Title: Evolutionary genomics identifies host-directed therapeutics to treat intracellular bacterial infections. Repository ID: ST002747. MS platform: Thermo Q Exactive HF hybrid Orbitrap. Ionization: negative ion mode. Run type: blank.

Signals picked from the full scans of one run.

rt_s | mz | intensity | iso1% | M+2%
69 | 119.0502 | 6.1e4 | - | -
69 | 303.0175 | 5.5e4 | - | -
70 | 425.2582 | 4.2e5 | 23 | -
70 | 134.8651 | 3.4e5 | - | -
70 | 197.0819 | 2.1e5 | - | -
70 | 215.1652 | 1.5e5 | - | -
70 | 136.8631 | 1.5e5 | - | -
70 | 257.1760 | 8.9e4 | - | -
70 | 152.9969 | 7.2e4 | - | -
70 | 299.2229 | 6.3e4 | - | -
70 | 326.8302 | 5.8e4 | - | -
70 | 239.9031 | 5.5e4 | - | -
70 | 132.8678 | 5.1e5 | - | -
70 | 199.0976 | 3.1e5 | - | -
70 | 189.8581 | 2.1e5 | - | -
70 | 180.8996 | 1.7e5 | - | -
70 | 273.1345 | 1.3e5 | - | -
70 | 210.0409 | 9.3e4 | - | -
70 | 106.0411 | 8.8e4 | - | -
70 | 259.1187 | 8.6e4 | - | -
70 | 233.0043 | 5.9e4 | - | -
70 | 317.1606 | 5.2e4 | - | -
70 | 255.1602 | 5.1e4 | - | -
70 | 155.1078 | 5.0e4 | - | -
70 | 325.1664 | 4.7e4 | - | -
70 | 259.1551 | 4.7e4 | - | -
70 | 386.8414 | 2.9e5 | 14 | -
70 | 214.0028 | 1.2e5 | - | -
70 | 201.1497 | 1.1e5 | - | -
70 | 340.8357 | 9.4e4 | - | -
70 | 222.9836 | 7.0e4 | - | -
70 | 411.2422 | 6.3e4 | - | -
70 | 317.1241 | 5.5e4 | - | -
70 | 211.1341 | 5.0e4 | - | -
71 | 305.0638 | 3.0e5 | - | -
71 | 285.2073 | 1.4e5 | - | -
71 | 141.0557 | 1.4e5 | - | -
71 | 185.9713 | 9.9e4 | - | -
71 | 285.9087 | 9.4e4 | - | -
71 | 180.0563 | 8.3e4 | - | -
71 | 271.0012 | 6.8e4 | - | -
71 | 335.8911 | 5.7e4 | - | -
71 | 229.0725 | 5.1e4 | - | -
71 | 131.0350 | 4.7e4 | - | -
71 | 173.0819 | 3.4e5 | - | -
71 | 215.1289 | 2.1e5 | - | -
71 | 227.9796 | 1.5e5 | - | -
71 | 371.2439 | 1.3e5 | - | -
71 | 98.0248 | 8.7e4 | - | -
71 | 187.9288 | 5.2e4 | - | -
72 | 159.1026 | 5.0e5 | - | -
72 | 187.8610 | 3.3e5 | - | -
72 | 145.1061 | 2.2e5 | - | -
72 | 469.2842 | 1.7e5 | - | -
72 | 258.0291 | 1.6e5 | - | -
72 | 209.0854 | 1.4e5 | - | -
72 | 160.8420 | 1.3e5 | - | -
72 | 149.0375 | 7.9e4 | - | -
72 | 172.1171 | 7.8e4 | - | -
72 | 205.0092 | 7.5e4 | - | -
72 | 168.0302 | 7.2e4 | - | -
72 | 185.0819 | 5.6e5 | 8 | -
72 | 271.1916 | 2.3e5 | - | -
72 | 159.0074 | 1.8e5 | - | -
72 | 128.9969 | 1.1e5 | - | -
72 | 193.0870 | 1.1e5 | - | -
72 | 305.0232 | 1.0e5 | - | -
72 | 155.0713 | 9.0e4 | - | -
72 | 126.0560 | 8.9e4 | - | -
72 | 148.9646 | 8.7e4 | - | -
72 | 337.0295 | 7.8e4 | - | -
72 | 198.0230 | 7.6e4 | - | -
72 | 289.1294 | 6.9e4 | - | -
72 | 357.2285 | 6.0e4 | - | -
73 | 127.0764 | 2.8e5 | - | -
73 | 226.0359 | 2.1e5 | - | -
73 | 183.0662 | 2.0e5 | - | -
73 | 257.1396 | 1.8e5 | - | -
73 | 116.9285 | 1.6e5 | - | -
73 | 209.0125 | 1.4e5 | - | -
73 | 201.0769 | 1.0e5 | - | -
73 | 305.0039 | 6.4e4 | - | -
73 | 124.0403 | 6.4e4 | - | -
73 | 241.1083 | 6.1e4 | - | -
73 | 331.1401 | 6.0e4 | - | -
73 | 316.9965 | 5.8e4 | - | -
73 | 368.9993 | 5.8e4 | - | -
73 | 320.9985 | 5.8e4 | - | -
73 | 363.0086 | 5.3e4 | - | -
73 | 162.9029 | 3.8e5 | - | -
73 | 343.2126 | 2.9e5 | - | -
73 | 164.8999 | 2.4e5 | - | -
73 | 257.1760 | 2.1e5 | - | -
73 | 398.0040 | 1.4e5 | - | -
73 | 169.0870 | 1.2e5 | - | -
73 | 249.0771 | 7.6e4 | - | -
73 | 135.0106 | 5.8e4 | - | -
73 | 415.0213 | 4.7e4 | - | -
73 | 146.9874 | 3.2e5 | - | -
73 | 279.1273 | 3.0e5 | - | -
73 | 226.9949 | 2.6e5 | - | -
73 | 162.9985 | 1.0e5 | - | -
73 | 274.9960 | 7.1e4 | - | -
73 | 149.0030 | 6.8e4 | - | -
73 | 244.0132 | 6.3e4 | - | -
73 | 212.9984 | 5.0e4 | - | -
74 | 243.1601 | 4.9e5 | 13 | -
74 | 187.0976 | 3.6e5 | - | -
74 | 187.1339 | 2.9e5 | - | -
74 | 353.2157 | 2.2e5 | 18 | -
74 | 228.0184 | 2.2e5 | - | -
74 | 135.9710 | 1.5e5 | - | -
74 | 270.2076 | 1.2e5 | - | -
74 | 329.1974 | 9.5e4 | - | -
74 | 300.0760 | 8.9e4 | - | -
74 | 190.8786 | 7.8e4 | - | -
74 | 231.1238 | 7.5e4 | - | -
74 | 301.0117 | 7.2e4 | - | -
74 | 254.9900 | 5.9e4 | - | -
74 | 332.9989 | 5.8e4 | - | -
74 | 139.0764 | 5.3e4 | - | -
74 | 365.0052 | 4.9e4 | - | -
74 | 268.9856 | 4.8e4 | - | -
74 | 190.9183 | 4.7e4 | - | -
74 | 485.1305 | 5.4e5 | 29 | -
74 | 185.0505 | 3.5e5 | - | -
74 | 181.0177 | 2.2e5 | - | -
74 | 100.9336 | 2.2e5 | - | -
74 | 679.4084 | 1.5e5 | - | -
74 | 84.8004 | 1.5e5 | - | -
74 | 84.8021 | 1.2e5 | - | -
74 | 281.1427 | 1.1e5 | - | -
74 | 191.0137 | 1.0e5 | - | -
74 | 142.0509 | 7.7e4 | - | -
74 | 407.1876 | 6.8e4 | - | -
74 | 267.0545 | 5.7e4 | - | -
74 | 335.0142 | 5.4e4 | - | -
74 | 353.0243 | 5.3e4 | - | -
75 | 151.0400 | 2.5e5 | - | -
75 | 169.0507 | 1.3e5 | - | -
75 | 358.9951 | 8.0e4 | - | -
75 | 113.0244 | 7.0e4 | - | -
75 | 114.0196 | 6.0e4 | - | -
75 | 401.0056 | 5.6e4 | - | -
75 | 286.9961 | 5.5e4 | - | -
75 | 209.0667 | 5.2e4 | - | -
75 | 210.9999 | 5.2e4 | - | -
75 | 129.0557 | 3.7e5 | - | -
75 | 315.1814 | 3.7e5 | - | -
75 | 215.9464 | 3.4e5 | - | -
75 | 665.3923 | 3.0e5 | 40 | -
75 | 241.0106 | 2.3e5 | - | -
75 | 115.9207 | 2.0e5 | - | -
75 | 485.2791 | 1.8e5 | - | -
75 | 276.9917 | 1.7e5 | - | -
75 | 323.0137 | 1.5e5 | - | -
75 | 188.9980 | 1.4e5 | - | -
75 | 373.0107 | 1.3e5 | - | -
75 | 125.0607 | 1.1e5 | - | -
75 | 119.0540 | 1.1e5 | - | -
75 | 244.9854 | 1.1e5 | - | -
75 | 307.0023 | 9.4e4 | - | -
75 | 257.0055 | 9.3e4 | - | -
75 | 200.9981 | 9.2e4 | - | -
75 | 351.0086 | 9.2e4 | - | -
75 | 117.0192 | 9.0e4 | - | -
75 | 391.0017 | 8.6e4 | - | -
75 | 393.1720 | 8.2e4 | - | -
75 | 238.9949 | 7.8e4 | - | -
75 | 405.0171 | 7.8e4 | - | -
75 | 326.9891 | 7.6e4 | - | -
75 | 159.0662 | 7.6e4 | - | -
75 | 423.0080 | 7.3e4 | - | -
75 | 333.0182 | 6.4e4 | - | -
75 | 126.0308 | 6.3e4 | - | -
75 | 283.0013 | 6.2e4 | - | -
75 | 321.0178 | 6.0e4 | - | -
75 | 383.0149 | 5.9e4 | - | -
75 | 385.0115 | 5.7e4 | - | -
75 | 293.0054 | 5.7e4 | - | -
75 | 617.0448 | 5.6e4 | - | -
75 | 284.9992 | 5.5e4 | - | -
75 | 512.1183 | 5.3e4 | - | -
75 | 487.0207 | 5.2e4 | - | -
75 | 237.1133 | 5.0e4 | - | -
75 | 419.0326 | 4.9e4 | - | -
75 | 142.9925 | 4.9e4 | - | -
75 | 287.0326 | 4.8e4 | - | -
75 | 281.0048 | 4.7e4 | - | -
76 | 92.9957 | 5.1e5 | - | -
76 | 318.7374 | 4.5e5 | - | -
76 | 651.3765 | 4.3e5 | 43 | 11
76 | 229.1445 | 3.8e5 | - | -
76 | 176.9980 | 3.7e5 | - | -
76 | 81.2965 | 3.0e5 | - | -
76 | 224.8035 | 2.9e5 | - | -
76 | 259.0011 | 2.5e5 | - | -
76 | 226.8012 | 2.4e5 | - | -
76 | 81.2981 | 2.2e5 | - | -
76 | 291.0075 | 2.0e5 | - | -
